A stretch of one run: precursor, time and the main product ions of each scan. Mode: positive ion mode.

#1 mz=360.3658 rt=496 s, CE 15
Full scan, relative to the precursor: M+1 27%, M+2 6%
58.0577/15 91.0477/156 92.0498/40 125.0517/15 239.1628/17
266.9088/13 268.2970/317 269.3025/43 341.8687/19 360.3663/1000

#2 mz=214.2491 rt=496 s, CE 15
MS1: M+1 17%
93.0613/84 146.0896/46 167.0690/97 172.0849/40 214.2510/1000

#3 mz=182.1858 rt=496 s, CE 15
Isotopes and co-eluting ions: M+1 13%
99.0372/133 99.9419/469 100.8732/109 101.1079/170 105.0605/197
152.0615/122 155.1097/136 165.0946/204 182.1847/1000

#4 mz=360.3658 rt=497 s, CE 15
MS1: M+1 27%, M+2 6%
91.0477/248 268.3002/600 269.3022/147 276.1891/25 360.3660/1000

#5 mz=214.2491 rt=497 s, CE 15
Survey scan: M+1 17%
105.0656/58 107.0756/187 128.0570/36 145.0949/107 160.0807/36
214.2500/1000

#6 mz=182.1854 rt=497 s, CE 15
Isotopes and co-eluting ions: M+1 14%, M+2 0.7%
81.0385/72 83.0784/169 84.0829/51 98.0905/63 100.1048/81
123.0859/151 137.1015/32 165.8012/63 168.0637/95 182.1849/1000

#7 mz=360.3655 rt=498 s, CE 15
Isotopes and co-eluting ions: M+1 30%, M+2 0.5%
58.0577/34 91.0470/97 268.2976/612 269.3021/102 360.3658/1000

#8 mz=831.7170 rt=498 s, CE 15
147.0593/150 207.0277/213 221.0825/341 266.9974/506 281.0504/688
282.0479/105 283.0476/92 285.0170/85 326.9684/176 341.0194/298
342.0239/119 355.0730/1000 356.0719/372 357.0650/82 357.0729/140
503.1152/90 521.8415/75 831.7125/553

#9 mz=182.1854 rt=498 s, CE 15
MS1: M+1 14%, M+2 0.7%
83.0787/714 83.0813/255 100.1049/1000 143.0647/445 165.0968/177
182.1866/874

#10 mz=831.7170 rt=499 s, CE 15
73.0397/98 129.0963/77 147.0595/135 207.0263/184 207.0326/93
221.0813/513 266.9951/210 274.2823/99 281.0490/699 341.0229/313
342.0208/102 355.0746/1000 356.0786/147 357.0777/240 429.0959/95
563.5239/104 831.7076/378 831.7247/371

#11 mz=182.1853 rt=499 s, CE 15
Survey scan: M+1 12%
64.8962/143 83.0790/422 106.0711/136 118.0345/526 137.1003/169
145.1514/169 151.8958/130 167.0494/227 182.1848/1000

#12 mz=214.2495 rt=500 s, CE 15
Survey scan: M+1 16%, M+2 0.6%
93.0254/73 118.0573/73 172.0686/39 214.2506/1000

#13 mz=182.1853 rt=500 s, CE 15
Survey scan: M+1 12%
83.0797/461 93.0633/151 100.1059/418 110.0551/230 119.0587/155
126.0804/98 135.1112/85 166.1020/113 166.1254/174 166.9794/235
171.0750/202 182.1846/1000

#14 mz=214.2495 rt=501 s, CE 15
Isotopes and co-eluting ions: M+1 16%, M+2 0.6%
105.0614/48 169.0608/64 193.2361/135 214.2508/1000

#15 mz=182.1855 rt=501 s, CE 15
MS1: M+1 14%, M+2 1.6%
50.0674/153 74.9350/107 83.0776/93 100.1048/260 111.0821/47
131.1343/173 147.9351/63 150.8131/87 152.0569/90 164.1003/113
165.0966/167 170.0911/167 177.1182/87 182.1847/1000

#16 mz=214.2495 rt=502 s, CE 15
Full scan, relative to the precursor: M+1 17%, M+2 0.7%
83.0112/226 105.0626/211 115.0495/111 152.0844/188 158.0936/188
214.2489/1000

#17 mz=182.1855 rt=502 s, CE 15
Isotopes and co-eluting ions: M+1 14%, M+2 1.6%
83.0798/95 96.0370/296 98.0542/100 100.1051/75 182.1835/1000

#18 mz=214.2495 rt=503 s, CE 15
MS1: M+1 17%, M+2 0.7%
162.3389/166 198.1012/245 214.2488/1000

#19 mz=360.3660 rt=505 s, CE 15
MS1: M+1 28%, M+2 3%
88.0678/16 91.0472/123 91.0852/16 224.1409/28 248.8288/18
259.1160/21 268.2998/349 269.3022/77 296.1408/17 326.2460/23
332.1061/19 343.0164/25 343.1850/40 347.7819/20 360.3671/1000

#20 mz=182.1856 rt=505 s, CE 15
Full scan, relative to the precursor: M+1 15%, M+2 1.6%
54.0354/122 93.0379/53 100.1086/90 109.0932/127 125.1133/65
137.9973/53 153.0672/39 182.1847/1000

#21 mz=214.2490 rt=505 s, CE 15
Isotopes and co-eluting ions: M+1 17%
83.0955/286 160.0794/77 214.2530/1000

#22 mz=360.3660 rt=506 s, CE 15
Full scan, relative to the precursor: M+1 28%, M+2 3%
91.0466/189 92.0503/29 217.1187/28 268.2986/543 269.3016/70
270.2357/35 282.7521/23 299.2818/64 313.2226/23 335.0588/56
346.8954/56 360.3659/1000

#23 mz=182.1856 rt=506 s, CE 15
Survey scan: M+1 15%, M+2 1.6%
79.0460/174 83.0790/589 83.9097/84 99.9725/222 100.1061/330
137.1035/318 138.1058/114 146.0497/288 182.1828/1000 182.1870/679

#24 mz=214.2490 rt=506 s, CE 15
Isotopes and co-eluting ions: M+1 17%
76.0110/91 126.0303/225 172.0908/66 172.1100/34 214.2504/1000

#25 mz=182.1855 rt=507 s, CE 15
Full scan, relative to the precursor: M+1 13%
98.9542/333 100.1038/709 120.0744/172 137.0981/981 137.1025/229
139.1157/161 165.0988/667 182.1851/1000

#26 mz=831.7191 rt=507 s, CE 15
73.0407/99 147.0612/220 207.0309/133 221.0795/234 222.0840/123
266.9984/540 281.0503/674 281.0562/165 282.0498/215 341.0173/125
355.0720/1000 356.0746/496 357.0728/188 415.0388/182 416.0410/223
429.0849/122 503.1283/100 831.7213/586

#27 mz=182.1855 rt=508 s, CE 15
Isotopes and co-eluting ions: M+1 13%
100.1050/352 110.0785/1000 110.0884/537 123.9794/481 124.9648/407
129.0626/519 146.1613/500 165.0972/611 168.8367/259

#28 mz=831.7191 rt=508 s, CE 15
147.0578/155 207.0285/191 221.0784/329 266.9940/109 266.9998/67
281.0508/628 282.0526/158 341.0237/131 342.0268/75 355.0729/1000
356.0706/213 356.0781/203 400.9849/83 400.9971/70 429.0941/84
463.9504/94 476.0050/70 831.7187/344

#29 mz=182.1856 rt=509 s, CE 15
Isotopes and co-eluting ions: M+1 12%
77.0579/66 81.0365/165 84.0368/110 84.0797/205 95.0518/92
98.0884/135 100.1037/198 122.0102/77 123.0846/168 144.0751/253
152.0576/238 165.0980/223 182.1852/1000

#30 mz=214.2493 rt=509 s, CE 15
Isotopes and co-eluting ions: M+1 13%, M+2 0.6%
93.0258/104 118.0483/137 140.0437/74 185.1015/89 214.2510/1000

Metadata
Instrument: Waters SYNAPT G2-S
